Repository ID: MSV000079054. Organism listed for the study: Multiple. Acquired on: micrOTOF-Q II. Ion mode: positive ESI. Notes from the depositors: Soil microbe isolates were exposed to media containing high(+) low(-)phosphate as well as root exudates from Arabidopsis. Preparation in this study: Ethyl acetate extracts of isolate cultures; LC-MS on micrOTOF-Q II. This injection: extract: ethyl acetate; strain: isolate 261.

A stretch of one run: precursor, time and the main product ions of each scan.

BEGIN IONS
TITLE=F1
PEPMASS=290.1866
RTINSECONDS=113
284.1874 157
245.1395 91
243.1455 90
203.1068 117
202.1041 999
193.1324 216
162.0690 112
145.0400 355
143.0911 177
123.1099 179
END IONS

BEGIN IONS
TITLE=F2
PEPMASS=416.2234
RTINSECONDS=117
416.2233 370
371.8728 101
308.9160 132
278.0004 83
242.1375 155
217.1257 191
216.1230 999
202.1055 260
159.0573 196
123.1030 108
END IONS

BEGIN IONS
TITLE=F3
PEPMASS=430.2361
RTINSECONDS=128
430.2422 336
428.2248 385
381.1619 132
298.1952 97
296.8350 106
242.1354 101
217.1219 290
216.1216 999
159.0619 279
123.1105 140
END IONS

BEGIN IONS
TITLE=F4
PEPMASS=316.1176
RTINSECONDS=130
294.9207 387
275.0081 376
273.9294 430
262.8641 430
260.0553 816
259.8919 333
256.9957 688
206.9700 333
202.1018 999
171.0854 419
END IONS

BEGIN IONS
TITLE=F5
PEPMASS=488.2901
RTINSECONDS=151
488.2955 999
486.2478 45
471.2863 41
470.2865 70
428.8549 20
414.2768 25
413.2654 113
412.2856 53
392.8274 20
337.2448 25
END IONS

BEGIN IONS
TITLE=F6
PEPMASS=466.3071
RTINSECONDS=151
414.2937 65
413.2897 273
412.2846 999
338.2560 165
337.2539 597
320.2463 82
319.2450 235
293.2293 62
213.1607 99
211.1443 73
END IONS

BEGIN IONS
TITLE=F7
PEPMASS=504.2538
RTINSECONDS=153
488.2854 206
487.2534 340
486.2549 999
469.2566 121
468.2450 206
458.2519 116
450.2269 173
440.2435 121
425.2475 140
424.2531 167
END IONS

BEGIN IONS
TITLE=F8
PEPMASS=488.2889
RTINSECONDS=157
488.2953 999
470.2832 77
446.8574 87
428.8524 90
415.8099 66
413.2816 71
392.8326 66
374.8278 108
350.8646 60
314.8470 119
END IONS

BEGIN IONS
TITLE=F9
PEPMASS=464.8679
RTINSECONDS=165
463.3565 525
462.3550 941
412.2884 182
363.2764 111
362.2674 999
337.2581 118
322.2416 144
306.2124 148
266.1740 114
219.1806 90
END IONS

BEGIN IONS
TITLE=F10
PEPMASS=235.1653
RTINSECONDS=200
235.1647 999
219.1277 44
192.9516 49
180.1035 216
179.1001 603
135.0373 44
END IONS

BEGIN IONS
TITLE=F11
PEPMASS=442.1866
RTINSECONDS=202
440.4101 389
342.3260 42
341.3239 187
340.3203 999
300.2886 133
284.2650 100
283.2609 612
END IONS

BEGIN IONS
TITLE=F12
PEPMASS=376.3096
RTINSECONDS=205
376.3121 200
369.3536 276
368.3509 999
312.3005 131
311.2930 630
303.2021 105
302.1925 412
284.1855 89
194.1493 72
123.1072 88
END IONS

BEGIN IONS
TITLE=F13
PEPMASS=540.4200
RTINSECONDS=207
540.4126 160
419.1762 46
366.3295 52
342.3276 42
341.3211 290
340.3185 999
300.2821 65
284.2664 112
283.2625 429
END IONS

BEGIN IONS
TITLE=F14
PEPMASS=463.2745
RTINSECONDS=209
461.2863 954
460.2982 488
451.2174 523
433.1898 977
419.1611 488
415.1804 511
397.1746 545
387.2001 431
337.1509 999
318.1370 443
END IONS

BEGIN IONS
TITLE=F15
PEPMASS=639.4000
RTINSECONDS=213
639.4084 999
630.3813 83
558.0641 70
514.2927 74
447.9572 85
347.1701 48
331.2365 83
END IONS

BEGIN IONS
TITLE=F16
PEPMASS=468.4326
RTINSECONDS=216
369.3565 319
368.3530 999
328.3225 146
312.2975 173
311.2935 539
END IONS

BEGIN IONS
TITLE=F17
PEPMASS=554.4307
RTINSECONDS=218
552.3671 108
551.3513 422
421.3009 87
419.1916 52
367.3418 102
366.3361 62
341.3268 187
340.3226 999
283.2576 334
123.1123 83
END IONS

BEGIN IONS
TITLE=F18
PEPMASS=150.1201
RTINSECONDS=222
150.1218 985
136.1017 100
135.0971 999
134.0871 108
END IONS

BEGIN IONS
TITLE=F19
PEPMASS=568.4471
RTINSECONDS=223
565.3683 50
394.3601 66
369.3553 218
368.3499 999
328.3131 70
312.2959 269
311.2917 357
123.1109 122
END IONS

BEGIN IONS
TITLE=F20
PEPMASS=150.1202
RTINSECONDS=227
150.1228 999
136.0966 74
135.0979 590
134.0885 110
122.0884 48
120.0735 74
END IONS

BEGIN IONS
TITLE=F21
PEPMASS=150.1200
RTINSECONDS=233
150.1227 999
136.0995 120
135.0973 655
134.0896 110
120.0741 30
END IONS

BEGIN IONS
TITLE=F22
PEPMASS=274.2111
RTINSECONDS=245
274.2139 999
260.1928 23
259.1870 281
258.1829 220
244.1686 68
242.1572 16
147.0940 23
END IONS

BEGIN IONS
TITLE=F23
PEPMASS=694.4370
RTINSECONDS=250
694.4398 999
656.3596 30
401.1535 30
288.9204 44
END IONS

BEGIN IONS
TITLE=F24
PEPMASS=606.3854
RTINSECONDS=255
606.3934 999
604.5638 7
604.3673 7
603.4311 7
602.3101 7
565.4442 14
547.3837 7
540.8301 8
333.1954 12
256.1483 10
END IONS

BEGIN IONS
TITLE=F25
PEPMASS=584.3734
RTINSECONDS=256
584.3793 999
582.6035 7
581.4682 7
519.2930 7
461.3923 7
368.3481 9
284.1779 9
END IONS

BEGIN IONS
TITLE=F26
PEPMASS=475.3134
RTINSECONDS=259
419.2492 58
418.2493 183
364.1846 52
363.1850 238
362.1834 999
308.1223 51
307.1301 136
306.1203 435
251.0655 53
250.0631 256
END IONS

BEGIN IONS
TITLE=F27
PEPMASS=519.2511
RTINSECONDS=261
517.3758 182
479.2357 182
446.3862 265
419.2406 237
364.1747 589
363.1718 835
362.1984 260
307.1028 999
251.0383 438
END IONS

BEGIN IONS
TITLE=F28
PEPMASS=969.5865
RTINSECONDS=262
519.2581 206
514.2875 69
498.2822 461
497.2797 999
496.2928 826
445.4775 69
442.2415 43
441.2064 156
END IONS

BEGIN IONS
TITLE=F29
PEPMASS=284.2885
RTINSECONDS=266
282.1570 999
266.1320 62
227.0935 106
226.0964 570
210.0941 73
172.1646 54
163.1091 117
135.0731 54
128.0956 73
123.0788 98
END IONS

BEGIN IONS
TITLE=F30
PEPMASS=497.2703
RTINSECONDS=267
495.3355 238
494.2654 216
442.2146 304
441.2162 999
385.1518 192
352.1044 116
309.1342 88
226.9449 213
172.1131 308
156.1344 140
END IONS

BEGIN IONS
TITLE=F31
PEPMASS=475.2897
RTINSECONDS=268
473.3319 79
472.2590 66
419.2309 84
375.1798 66
364.1722 471
363.1699 999
308.1141 69
307.1085 467
252.0486 144
251.0461 732
END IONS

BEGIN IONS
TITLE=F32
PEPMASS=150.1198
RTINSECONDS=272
150.1232 999
136.1045 89
135.0990 721
134.0914 82
120.0753 71
END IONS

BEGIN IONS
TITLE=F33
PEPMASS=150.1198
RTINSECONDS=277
150.1216 999
136.1021 73
135.0972 589
134.0896 100
END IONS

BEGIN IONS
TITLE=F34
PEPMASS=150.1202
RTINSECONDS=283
150.1228 999
136.1009 54
135.0981 577
134.0894 112
END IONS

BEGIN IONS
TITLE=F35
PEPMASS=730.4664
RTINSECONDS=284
730.4756 999
728.4776 23
727.4400 25
687.4337 28
686.4459 38
685.4333 28
597.2966 49
596.2844 95
589.2537 28
482.7700 39
END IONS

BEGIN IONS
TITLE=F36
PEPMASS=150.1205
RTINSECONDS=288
150.1217 999
136.1003 77
135.0982 503
134.0889 61
END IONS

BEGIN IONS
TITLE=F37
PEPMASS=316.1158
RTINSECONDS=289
301.2393 323
300.2299 466
300.0847 89
262.0581 262
261.0635 288
260.0582 999
257.0670 46
197.0831 48
135.1083 46
END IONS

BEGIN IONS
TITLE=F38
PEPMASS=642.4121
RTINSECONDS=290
640.5707 999
640.4125 639
640.2210 557
639.9647 540
639.4206 868
585.3644 410
497.2825 770
359.1978 917
331.2436 442
END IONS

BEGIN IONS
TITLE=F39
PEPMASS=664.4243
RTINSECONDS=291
662.3928 801
661.5721 425
661.3702 435
621.3782 544
607.3915 633
605.2940 425
515.4498 999
514.2732 435
513.2605 732
150.1195 771
END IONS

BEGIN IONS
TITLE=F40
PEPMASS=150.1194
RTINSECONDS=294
150.1219 999
136.1012 71
135.0975 488
134.0882 90
120.0728 23
END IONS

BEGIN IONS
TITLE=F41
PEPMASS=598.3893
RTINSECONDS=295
598.3971 999
596.5836 60
596.3293 26
558.2354 29
554.3580 29
553.5083 28
553.3616 34
387.1887 26
330.2543 23
329.2365 55
END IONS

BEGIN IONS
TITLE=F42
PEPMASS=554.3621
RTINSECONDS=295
552.5399 181
552.3255 732
551.3275 999
495.2995 170
END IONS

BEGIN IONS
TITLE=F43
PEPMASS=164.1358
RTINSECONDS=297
164.1387 999
150.1245 45
149.1165 236
136.1011 107
135.0991 168
134.0939 119
END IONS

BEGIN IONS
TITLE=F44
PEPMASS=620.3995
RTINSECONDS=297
620.4046 233
617.4572 82
581.4589 48
577.4298 63
553.3583 47
427.6956 51
226.9478 53
158.9559 51
151.1218 109
150.1224 999
END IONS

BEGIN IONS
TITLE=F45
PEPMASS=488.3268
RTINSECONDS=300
488.3326 999
485.3807 10
465.2696 8
450.2915 7
449.2810 22
448.2791 9
447.2892 24
330.8854 7
308.9175 8
262.8965 7
END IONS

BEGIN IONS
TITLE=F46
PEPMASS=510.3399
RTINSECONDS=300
507.8034 366
507.3150 889
474.2556 438
469.3560 329
451.3543 402
447.3772 500
413.2650 999
348.8766 487
END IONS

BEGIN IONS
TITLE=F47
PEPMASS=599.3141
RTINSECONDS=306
597.5952 934
596.6017 728
583.3469 327
559.3890 373
341.3531 289
340.3544 355
312.3163 999
311.2924 355
284.2619 317
283.2656 420
END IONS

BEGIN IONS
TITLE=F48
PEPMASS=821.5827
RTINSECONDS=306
818.5704 999
817.5852 895
807.2990 811
498.3776 707
481.2670 666
END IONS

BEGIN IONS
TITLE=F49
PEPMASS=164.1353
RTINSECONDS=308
164.1381 999
150.1184 51
149.1145 463
148.1076 96
136.1048 116
135.0987 289
134.0883 225
END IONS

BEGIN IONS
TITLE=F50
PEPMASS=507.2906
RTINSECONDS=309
483.3115 140
473.2905 115
467.3459 230
466.3178 468
465.3141 561
464.3036 179
463.2952 999
371.1628 208
140.1387 208
END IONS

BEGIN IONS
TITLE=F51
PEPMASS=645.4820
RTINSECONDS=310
645.4888 999
643.8785 11
643.6075 28
642.9203 11
603.3358 25
602.3440 27
601.3447 36
510.2747 11
497.2985 8
240.9284 8
END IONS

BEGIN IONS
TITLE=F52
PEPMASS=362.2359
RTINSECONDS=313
362.2377 999
158.9561 101
END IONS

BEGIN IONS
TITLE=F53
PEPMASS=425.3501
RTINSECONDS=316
423.3305 999
357.1378 114
343.8476 136
342.8497 114
240.9273 342
222.9083 158
END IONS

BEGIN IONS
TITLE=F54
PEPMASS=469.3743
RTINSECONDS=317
469.3808 999
467.5314 285
467.3692 330
466.5259 159
466.3756 116
465.3600 100
429.3047 120
426.3523 92
313.1684 102
263.1870 130
END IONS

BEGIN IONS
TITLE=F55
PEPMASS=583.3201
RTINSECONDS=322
581.3755 841
580.3602 947
497.2741 859
424.8324 666
402.9813 666
400.8512 473
322.8826 753
312.8637 543
150.1262 999
END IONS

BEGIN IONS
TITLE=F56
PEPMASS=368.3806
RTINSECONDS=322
366.3821 87
284.3082 168
257.2693 412
256.2657 999
END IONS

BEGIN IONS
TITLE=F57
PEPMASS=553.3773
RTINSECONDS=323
551.6233 205
551.3657 999
550.6185 557
444.7889 221
END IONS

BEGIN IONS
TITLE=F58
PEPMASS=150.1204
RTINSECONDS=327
150.1225 999
136.0999 107
135.0977 680
134.0897 103
END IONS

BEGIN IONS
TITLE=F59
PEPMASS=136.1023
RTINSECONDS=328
121.0796 999
END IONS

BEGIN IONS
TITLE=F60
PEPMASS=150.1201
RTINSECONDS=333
150.1226 999
136.1012 60
135.0982 722
134.0901 70
END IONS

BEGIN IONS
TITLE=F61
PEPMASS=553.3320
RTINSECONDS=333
551.6335 285
551.3670 80
550.6275 300
550.4871 66
499.2910 72
498.2849 368
497.2816 999
442.2247 72
441.2166 176
311.2905 84
END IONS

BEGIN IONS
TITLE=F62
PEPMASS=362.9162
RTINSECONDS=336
361.2651 236
360.3192 999
359.3106 763
284.2953 471
158.9538 612
END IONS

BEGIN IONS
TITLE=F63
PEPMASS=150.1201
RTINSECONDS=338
150.1231 999
136.1019 86
135.0980 647
134.0907 74
120.0744 30
END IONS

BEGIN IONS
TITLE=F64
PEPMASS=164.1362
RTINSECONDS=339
164.1402 999
150.1149 39
149.1166 301
135.0985 287
134.0903 241
120.0691 68
END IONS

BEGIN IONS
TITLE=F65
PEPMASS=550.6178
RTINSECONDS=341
529.4397 644
492.3720 644
313.1838 745
298.3376 999
230.9335 762
END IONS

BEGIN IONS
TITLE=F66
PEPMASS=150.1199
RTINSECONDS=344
150.1229 999
136.1007 110
135.0978 602
134.0891 83
120.0748 34
END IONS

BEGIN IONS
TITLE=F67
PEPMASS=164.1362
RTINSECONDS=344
149.1148 999
148.1049 215
135.0982 293
134.0873 570
120.0742 176
END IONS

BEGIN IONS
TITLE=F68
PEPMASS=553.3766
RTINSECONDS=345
551.6348 52
550.6311 88
315.1819 50
314.1866 167
313.1837 999
263.1980 49
END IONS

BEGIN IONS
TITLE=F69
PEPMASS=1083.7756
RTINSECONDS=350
555.3901 114
554.3903 290
553.3866 999
314.1818 103
313.1802 929
263.1986 64
END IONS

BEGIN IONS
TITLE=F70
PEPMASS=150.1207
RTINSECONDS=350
150.1224 999
136.0993 74
135.0971 686
134.0900 132
END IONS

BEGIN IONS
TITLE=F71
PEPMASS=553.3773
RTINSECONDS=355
551.6258 609
550.6210 999
314.1796 55
313.1758 650
299.3441 51
298.3390 45
263.1844 60
END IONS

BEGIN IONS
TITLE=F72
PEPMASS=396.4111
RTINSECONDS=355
394.2105 73
393.2063 100
285.2970 170
284.2953 999
END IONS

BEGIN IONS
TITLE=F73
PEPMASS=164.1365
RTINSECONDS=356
164.1383 999
149.1134 543
148.1052 48
147.0892 33
136.1106 41
135.0979 279
134.0893 251
120.0729 67
END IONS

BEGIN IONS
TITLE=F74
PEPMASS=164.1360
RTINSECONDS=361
150.0577 123
149.0545 375
148.0478 161
135.0425 642
134.0340 999
END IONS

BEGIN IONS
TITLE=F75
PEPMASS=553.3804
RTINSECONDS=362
551.3965 516
550.3917 999
314.0487 121
313.0457 188
312.0410 126
298.2202 51
END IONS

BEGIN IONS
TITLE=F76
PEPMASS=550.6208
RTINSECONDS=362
548.4468 278
509.1384 255
508.1592 240
506.1689 300
500.2761 195
313.0520 931
312.0432 511
298.2221 999
END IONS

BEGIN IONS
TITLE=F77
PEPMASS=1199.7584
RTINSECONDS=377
1197.7665 999
1196.7515 327
1195.7571 270
922.5956 227
921.5826 166
919.5624 85
899.6024 82
897.5929 100
260.1771 89
259.1707 225
END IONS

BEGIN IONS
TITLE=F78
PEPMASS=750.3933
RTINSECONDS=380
712.3853 162
711.3824 438
710.3887 429
709.3815 999
695.3529 147
694.3635 97
693.3512 300
631.4197 66
165.1488 80
164.1401 363
END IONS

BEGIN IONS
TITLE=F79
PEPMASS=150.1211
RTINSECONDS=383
150.1226 999
136.1009 112
135.0978 749
134.0900 106
END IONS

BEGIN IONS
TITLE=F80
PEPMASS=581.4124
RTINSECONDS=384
581.4196 693
342.2144 153
341.2113 999
315.1827 108
314.1812 117
313.1822 978
312.1765 53
291.2281 76
263.2053 69
136.1002 79
END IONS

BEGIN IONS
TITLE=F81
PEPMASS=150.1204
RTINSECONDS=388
150.1221 999
136.1014 70
135.0976 516
134.0898 122
END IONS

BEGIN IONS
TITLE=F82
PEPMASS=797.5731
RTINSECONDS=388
795.5513 832
793.7165 999
END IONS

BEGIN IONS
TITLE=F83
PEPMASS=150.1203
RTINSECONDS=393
150.1224 999
136.1011 56
135.0973 630
134.0902 76
120.0738 30
END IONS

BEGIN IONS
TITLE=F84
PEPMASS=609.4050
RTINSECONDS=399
369.2122 563
283.2640 999
END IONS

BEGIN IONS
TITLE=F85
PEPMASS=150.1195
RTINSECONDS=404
150.1208 999
136.0998 63
135.0963 437
134.0876 57
120.0715 23
END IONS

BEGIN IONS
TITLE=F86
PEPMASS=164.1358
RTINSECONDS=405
164.1355 999
149.1111 324
148.1058 46
136.0950 36
135.0956 262
134.0896 97
END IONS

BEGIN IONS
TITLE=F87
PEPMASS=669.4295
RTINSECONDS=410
669.4247 999
666.7738 56
134.0082 45
END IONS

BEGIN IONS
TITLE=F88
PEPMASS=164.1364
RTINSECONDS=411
164.1384 999
150.1104 82
149.1140 388
148.1020 53
135.0960 234
134.0871 321
END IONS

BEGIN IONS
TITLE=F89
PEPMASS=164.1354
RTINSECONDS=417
164.1371 999
150.1173 115
149.1129 368
148.1069 122
136.0976 99
135.0949 156
134.0892 247
121.0714 53
120.0664 54
END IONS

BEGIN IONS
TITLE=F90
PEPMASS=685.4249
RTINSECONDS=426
685.4200 999
497.2569 5
END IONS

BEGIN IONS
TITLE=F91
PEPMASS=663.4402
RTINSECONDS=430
607.3780 130
552.3194 151
551.3187 419
496.2603 367
495.2563 999
440.1962 170
439.1932 549
384.1345 73
383.1312 302
327.0692 127
END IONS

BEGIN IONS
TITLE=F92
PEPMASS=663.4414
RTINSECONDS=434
607.3780 206
552.3212 273
551.3192 558
496.2610 383
495.2574 999
440.1989 213
439.1937 699
384.1462 94
383.1318 380
327.0741 169
END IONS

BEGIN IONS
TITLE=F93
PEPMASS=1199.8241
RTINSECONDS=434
687.4305 48
686.4257 190
685.4229 415
539.3856 79
538.3869 363
537.3839 999
END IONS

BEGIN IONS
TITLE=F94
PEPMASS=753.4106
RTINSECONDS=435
687.4283 137
686.4275 469
685.4265 999
END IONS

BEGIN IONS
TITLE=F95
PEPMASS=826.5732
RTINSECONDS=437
823.5360 42
811.7651 53
686.4254 48
685.4254 41
326.6503 51
226.9501 114
165.1400 118
164.1360 999
161.1020 115
149.1129 50
END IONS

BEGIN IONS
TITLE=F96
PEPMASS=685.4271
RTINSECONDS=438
685.4252 999
681.6627 7
675.1881 6
659.6095 6
440.1960 7
216.9145 6
158.9566 9
END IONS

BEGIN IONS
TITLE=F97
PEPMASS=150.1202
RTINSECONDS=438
150.1202 999
136.0977 55
135.0952 645
134.0868 75
END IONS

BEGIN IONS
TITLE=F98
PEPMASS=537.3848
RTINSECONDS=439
537.3839 999
535.4119 20
497.3761 14
369.2054 27
265.9527 15
END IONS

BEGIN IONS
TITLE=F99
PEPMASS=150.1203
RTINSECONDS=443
150.1215 999
136.0999 85
135.0961 685
134.0888 91
120.0700 38
END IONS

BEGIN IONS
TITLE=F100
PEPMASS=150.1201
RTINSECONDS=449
150.1205 999
136.0998 96
135.0963 541
134.0890 79
END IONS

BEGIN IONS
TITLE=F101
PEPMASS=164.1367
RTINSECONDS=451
164.1368 999
150.1174 70
149.1145 328
147.0866 36
136.1008 71
135.0973 287
134.0894 246
END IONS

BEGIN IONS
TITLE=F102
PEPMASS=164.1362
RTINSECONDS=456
150.0527 70
149.0509 999
148.0429 80
135.0419 582
134.0341 227
END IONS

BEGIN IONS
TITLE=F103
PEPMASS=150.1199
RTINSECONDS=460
136.0429 152
135.0402 999
134.0326 189
END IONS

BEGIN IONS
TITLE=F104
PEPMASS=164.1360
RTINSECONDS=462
152.0632 214
150.0577 156
149.0491 999
148.0423 358
135.0428 587
134.0355 708
END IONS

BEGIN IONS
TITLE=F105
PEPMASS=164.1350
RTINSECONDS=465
164.1386 999
162.1281 59
150.1134 89
149.1140 821
148.1107 85
136.1002 73
135.0978 594
134.0905 290
120.0719 44
END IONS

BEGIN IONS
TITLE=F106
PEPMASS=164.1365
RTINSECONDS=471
164.1384 999
162.1181 33
149.1129 187
148.1080 28
136.1038 76
135.0967 139
134.0873 146
END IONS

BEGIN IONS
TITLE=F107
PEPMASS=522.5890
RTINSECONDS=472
522.5961 999
298.3487 24
230.9302 18
END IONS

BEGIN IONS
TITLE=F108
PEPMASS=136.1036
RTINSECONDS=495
136.1053 999
134.0969 56
122.0858 54
121.0799 386
120.0734 102
END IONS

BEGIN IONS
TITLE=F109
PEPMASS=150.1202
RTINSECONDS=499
150.1221 999
136.1003 90
135.0970 519
134.0892 79
120.0712 21
END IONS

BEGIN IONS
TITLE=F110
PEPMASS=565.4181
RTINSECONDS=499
565.4241 999
531.0968 13
398.2519 10
397.2398 21
227.9551 18
226.9497 118
158.9568 51
END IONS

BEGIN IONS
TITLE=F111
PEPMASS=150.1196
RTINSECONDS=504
150.1213 999
136.0979 46
135.0967 522
134.0899 106
END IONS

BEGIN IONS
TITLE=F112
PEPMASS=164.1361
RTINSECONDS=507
164.1390 999
162.1335 36
149.1128 380
148.1045 115
135.0944 306
134.0887 264
END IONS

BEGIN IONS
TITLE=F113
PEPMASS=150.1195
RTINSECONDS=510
136.0428 150
135.0405 999
134.0333 213
END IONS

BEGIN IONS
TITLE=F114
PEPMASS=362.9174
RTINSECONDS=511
226.8568 795
158.8952 999
END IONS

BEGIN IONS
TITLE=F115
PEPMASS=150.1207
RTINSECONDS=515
136.0430 129
135.0406 999
134.0333 154
END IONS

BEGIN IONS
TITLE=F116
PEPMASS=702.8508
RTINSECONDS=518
701.1805 117
699.1113 57
676.3894 73
659.7519 67
366.7635 44
362.7810 163
226.8555 999
158.8934 480
END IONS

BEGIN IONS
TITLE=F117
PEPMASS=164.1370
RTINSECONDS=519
150.0534 172
149.0527 979
148.0469 192
135.0426 999
134.0355 946
END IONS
